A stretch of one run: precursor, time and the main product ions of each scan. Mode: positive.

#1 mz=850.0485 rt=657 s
large:
807.998	850.051
small:
809.009	675.980	583.983	175.984	367.325	543.964	338.924	451.952	810.026	543.999	469.967	765.299	339.954	178.126	563.974	795.469	655.968	808.132	847.517	656.974	809.653	194.007	184.080	320.925	216.955	245.937

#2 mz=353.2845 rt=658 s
large:
353.284	351.246
small:
331.295	351.183	117.075	285.210	314.759	243.214	263.210	305.262	351.300	116.969	333.219	335.215	177.123	185.157	109.025	313.297	307.271	277.179	266.207	275.973	284.803	313.144

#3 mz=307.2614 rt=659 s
large:
307.263
small:
153.003	177.161	247.127	265.128	305.247	261.251	305.104	90.980	236.871	276.872

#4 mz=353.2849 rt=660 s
large:
353.286
small:
331.313	208.227	351.236	313.302	295.243	117.071	313.013	332.307	159.116	167.025	278.002	179.052	310.339	349.311	143.110	337.178	112.959

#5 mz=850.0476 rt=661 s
large:
808.001	850.049	809.008
small:
675.972	563.965	299.926	359.950	810.029	808.865	319.931	543.954	846.548	266.935	807.838	635.952	155.000	287.955	655.968	339.941	693.975	297.954	562.658	583.971	82.035	183.953	471.964	806.894	411.280

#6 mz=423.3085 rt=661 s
large:
423.307	395.229
small:
377.227	189.005	400.238	174.991	379.215	397.222	382.237	359.222	115.968	177.003	201.013	140.984	200.027	396.222	361.208	421.234	116.971	321.142	341.190	314.274	384.241	187.031	313.273	418.256	143.004	153.020

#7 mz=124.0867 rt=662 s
large:
124.089
small:
83.061	84.941

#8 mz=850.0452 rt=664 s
large:
808.004	850.052	809.003	675.977
small:
563.976	655.962	175.989	431.945	451.955	695.979	292.101	245.937	317.944	846.499	543.961	810.009	319.915	635.959	234.963	526.631	326.877	357.953	808.917	368.982	478.713	248.123	328.971	518.148

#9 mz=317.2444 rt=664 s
large:
315.128	133.977	180.877	218.870	308.902	284.943	315.234	149.057	275.918	119.954

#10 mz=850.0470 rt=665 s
large:
807.999	850.040	809.004
small:
675.980	563.956	411.938	543.962	236.962	583.971	184.070	328.972	234.968	693.988	709.155	791.691	616.013	408.016	655.983	359.945	204.043	319.932	550.500	561.988	810.010	246.915	808.503	247.933	282.273

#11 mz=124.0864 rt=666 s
large:
124.088
small:
82.025	89.906

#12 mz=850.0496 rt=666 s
large:
807.999	850.051	808.995	675.980
small:
543.964	810.018	299.933	184.076	563.966	292.093	348.980	328.958	655.969	431.957	696.021	717.487	675.145	234.969	794.180	847.423	431.875	471.958	88.048	193.989	360.928	258.953	460.989	846.589

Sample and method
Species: Mus musculus
MS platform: Bruker impact HD (Q-TOF)
Preparation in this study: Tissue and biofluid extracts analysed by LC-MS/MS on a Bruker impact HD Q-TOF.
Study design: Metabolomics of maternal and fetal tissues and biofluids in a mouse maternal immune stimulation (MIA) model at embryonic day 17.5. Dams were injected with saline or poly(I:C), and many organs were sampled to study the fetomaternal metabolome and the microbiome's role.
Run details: material: maternal small intestine; treatment: saline (vehicle control); time: embryonic day 17.5
Study: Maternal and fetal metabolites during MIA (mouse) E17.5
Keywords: Microbiome, pregnancy, fetomaternal
